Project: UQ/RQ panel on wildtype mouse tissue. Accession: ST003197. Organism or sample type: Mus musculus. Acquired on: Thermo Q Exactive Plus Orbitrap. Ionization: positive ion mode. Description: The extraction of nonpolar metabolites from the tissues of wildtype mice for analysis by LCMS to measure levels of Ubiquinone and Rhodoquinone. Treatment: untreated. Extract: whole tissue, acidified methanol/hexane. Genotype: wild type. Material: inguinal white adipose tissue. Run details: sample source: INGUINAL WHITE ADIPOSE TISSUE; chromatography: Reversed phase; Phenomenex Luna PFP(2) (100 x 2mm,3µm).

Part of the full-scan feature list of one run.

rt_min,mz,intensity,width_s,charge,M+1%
5.13,900.2,1.8e4,6,-,-
5.13,810.1,1.2e4,5,1,66
5.13,996.8,1.1e4,4,-,-
5.13,752.6,9.9e3,6,-,-
5.14,783.6,2.9e4,6,-,-
5.14,688.7,1.5e4,3,1,69
5.14,652.6,9.8e3,3,-,-
5.14,887.2,9.4e3,7,-,-
5.15,731.6,3.7e4,7,-,-
5.15,778.7,2.9e4,6,1,58
5.15,628.5,2.8e4,16,-,-
5.16,966.8,4.7e4,8,-,-
5.16,714.6,3.7e4,6,-,-
5.16,820.7,2.5e4,6,-,-
5.16,812.7,2.1e4,3,-,-
5.16,710.6,1.8e4,6,1,60
5.16,942.2,1.5e4,4,-,-
5.16,990.7,1.4e4,18,-,-
5.17,974.7,2.4e4,14,-,-
5.17,642.5,2.3e4,55,-,-
5.17,631.5,2.3e4,15,-,-
5.17,826.7,1.5e4,3,-,-
5.17,758.5,1.2e4,7,-,-
5.17,676.7,8.8e3,9,-,-
5.18,971.8,3.6e4,15,-,-
5.18,992.8,2.2e4,6,1,78
5.18,797.6,1.9e4,13,-,-
5.18,746.7,1.3e4,10,-,-
5.18,795.6,1.3e4,13,-,-
5.18,640.4,1.1e4,29,-,-
5.19,615.5,4.7e4,6,-,-
5.19,808.7,3.8e4,9,1,58
5.19,752.5,3.1e4,164,-,-
5.19,600.5,2.9e4,6,-,-
5.19,811.7,2.8e4,12,-,-
5.19,662.7,1.1e4,23,-,-
5.20,633.6,1.5e4,7,-,-
5.20,613.2,1.1e4,9,-,-
5.20,627.4,1.0e4,15,-,-
5.21,698.7,9.2e3,4,-,-
5.22,965.8,2.1e4,6,-,-
5.22,668.6,9.8e3,4,-,-
5.23,932.8,4.7e4,4,-,-
5.23,620.6,2.6e4,2,-,-
5.23,696.6,9.1e3,4,-,-
5.24,637.6,4.0e4,2,-,-
5.24,966.8,2.2e4,6,-,-
5.24,645.6,1.1e4,9,-,-
5.24,734.7,8.9e3,5,-,-
5.25,645.5,3.5e4,14,1,44
5.25,743.6,2.4e4,2,-,-
5.25,659.5,2.3e4,15,-,-
5.25,611.3,2.0e4,20,-,-
5.25,714.7,1.4e4,14,-,-
5.25,782.7,1.3e4,13,-,-
5.25,769.6,1.3e4,16,-,-
5.25,662.7,1.1e4,15,-,-
5.26,968.8,2.0e4,7,-,-
5.26,611.6,1.4e4,10,-,-
5.26,727.6,1.0e4,3,-,-
5.26,726.6,9.1e3,8,-,-
5.27,717.6,2.0e4,9,1,61
5.27,661.5,1.4e4,6,-,-
5.27,771.6,1.3e4,7,-,-
5.28,809.6,4.6e4,5,1,56
5.28,783.6,3.4e4,6,1,56
5.28,788.7,1.6e4,4,-,-
5.28,668.4,1.5e4,4,-,-
5.28,656.5,1.4e4,10,-,-
5.28,730.7,1.1e4,52,-,-
5.28,781.6,9.4e3,3,-,-
5.29,976.7,3.2e4,10,-,-
5.29,610.6,2.4e4,3,-,-
5.29,803.7,2.1e4,9,-,-
5.29,794.6,1.9e4,7,-,-
5.29,797.7,1.6e4,7,-,-
5.29,655.6,9.8e3,6,-,-
5.30,766.6,2.0e4,11,-,-
5.30,762.7,1.7e4,4,-,-
5.30,789.7,1.6e4,2,-,-
5.30,825.7,1.1e4,4,-,-
5.30,765.5,9.5e3,12,-,-
5.31,835.6,3.9e4,7,-,-
5.31,821.7,3.7e4,4,-,-
5.31,757.6,3.6e4,7,1,68
5.31,889.2,1.8e4,7,-,-
5.31,721.5,1.4e4,14,-,-
5.32,822.7,3.4e4,8,1,61
5.32,812.7,2.5e4,5,-,-
5.32,993.7,1.8e4,16,-,-
5.32,851.7,1.8e4,7,-,-
5.32,741.6,1.7e4,7,-,-
5.32,915.2,1.6e4,9,1,88
5.32,877.2,1.4e4,6,-,-
5.33,600.5,4.9e4,5,-,-
5.33,979.7,2.8e4,13,1,87
5.33,992.7,1.8e4,22,-,-
5.34,903.2,2.3e4,6,1,56
5.34,902.2,2.3e4,9,-,-
5.34,890.2,2.3e4,8,-,-
5.34,807.7,1.8e4,4,-,-
5.34,995.7,1.7e4,10,-,-
5.34,960.8,1.5e4,7,-,-
5.34,661.5,1.4e4,16,-,-
5.34,736.7,1.4e4,7,1,60
5.34,771.6,1.2e4,4,-,-
5.35,832.7,4.1e4,7,1,73
5.35,817.7,3.2e4,6,-,-
5.35,644.5,2.9e4,14,-,-
5.35,766.5,2.6e4,27,-,-
5.35,742.6,1.5e4,9,-,-
5.35,710.6,1.5e4,6,-,-
5.36,811.6,3.1e4,6,1,69
5.36,610.6,2.3e4,4,-,-
5.36,715.6,1.4e4,4,-,-
5.36,835.7,1.4e4,4,-,-
5.37,806.7,3.8e4,6,-,-
5.37,613.5,3.3e4,4,-,-
5.37,731.6,3.1e4,12,-,-
5.37,670.4,2.4e4,41,-,-
5.37,667.7,1.7e4,5,1,65
5.37,636.6,1.6e4,4,-,-
5.37,978.7,1.5e4,23,-,-
5.37,626.6,1.1e4,23,-,-
5.38,650.6,4.1e4,3,-,-
5.38,629.4,3.2e4,6,-,-
5.38,657.5,2.2e4,9,1,44
5.38,666.7,2.0e4,9,-,-
5.39,948.8,3.7e4,15,-,-
5.39,817.7,2.6e4,4,-,-
5.39,780.7,1.6e4,7,-,-
5.39,700.5,1.2e4,10,-,-
5.39,704.5,1.1e4,4,-,-
5.40,651.6,2.9e4,3,1,31
5.41,633.6,4.8e4,2,-,-
5.41,989.7,4.4e4,13,1,65
5.41,721.6,2.5e4,2,-,-
5.41,610.6,2.4e4,2,-,-
5.41,880.8,2.1e4,7,-,-
5.41,745.6,1.2e4,21,-,-
5.42,608.6,4.7e4,4,1,49
5.42,628.5,4.5e4,13,-,-
5.42,684.5,1.3e4,10,-,-
5.42,656.5,1.3e4,5,-,-
5.42,810.7,1.0e4,6,-,-
5.42,703.5,1.0e4,14,-,-
5.42,782.7,9.7e3,6,-,-
5.44,619.5,2.7e4,15,-,-
5.44,982.7,1.3e4,7,-,-
5.44,704.5,1.1e4,7,-,-
5.45,958.8,1.4e4,3,-,-
5.45,738.5,1.4e4,15,-,-
5.46,721.6,4.5e4,4,-,-
5.46,743.5,1.0e4,28,-,-
5.47,981.7,2.2e4,16,-,-
5.47,917.2,1.4e4,6,-,-
5.47,846.7,1.3e4,4,-,-
5.47,984.3,1.0e4,5,-,-
5.48,689.5,1.2e4,17,-,-
5.48,697.5,9.7e3,9,-,-
5.50,853.7,2.6e4,8,1,76
5.50,782.7,1.3e4,4,-,-
5.50,704.5,1.2e4,7,-,-
5.50,820.7,9.5e3,7,-,-
5.51,991.7,2.6e4,20,-,-
5.51,610.6,2.4e4,2,1,59
5.51,687.4,1.6e4,19,-,-
5.51,714.7,1.1e4,6,-,-
5.51,617.6,1.1e4,4,-,-
5.51,696.7,9.7e3,11,-,-
5.51,756.6,8.9e3,4,-,-
5.52,852.8,4.0e4,14,1,63
5.53,903.8,3.6e4,5,-,-
5.53,932.7,3.3e4,9,-,-
5.53,672.5,2.3e4,10,-,-
5.53,790.6,1.4e4,53,-,-
5.53,661.5,1.2e4,32,-,-
5.53,765.5,1.0e4,7,-,-
5.54,774.6,1.6e4,7,-,-
5.54,799.7,1.6e4,6,-,-
5.55,610.6,2.4e4,9,-,-
5.55,659.5,2.4e4,20,-,-
5.55,825.7,2.3e4,6,-,-
5.55,774.6,1.5e4,13,-,-
5.55,798.7,1.1e4,10,-,-
5.55,758.6,1.0e4,7,-,-
5.55,781.6,9.1e3,7,-,-
5.56,821.7,4.8e4,5,-,-
5.56,795.6,3.3e4,4,1,72
5.56,644.5,2.8e4,21,-,-
5.56,791.7,2.2e4,5,-,-
5.56,764.7,1.8e4,3,-,-
5.57,628.5,2.9e4,31,-,-
5.57,895.2,1.4e4,4,-,-
5.57,762.7,1.4e4,6,-,-
5.57,771.6,1.4e4,5,-,-
5.57,947.2,1.2e4,3,-,-
5.57,908.2,1.1e4,4,-,-
5.58,851.7,4.7e4,10,-,-
5.58,785.6,3.1e4,9,1,57
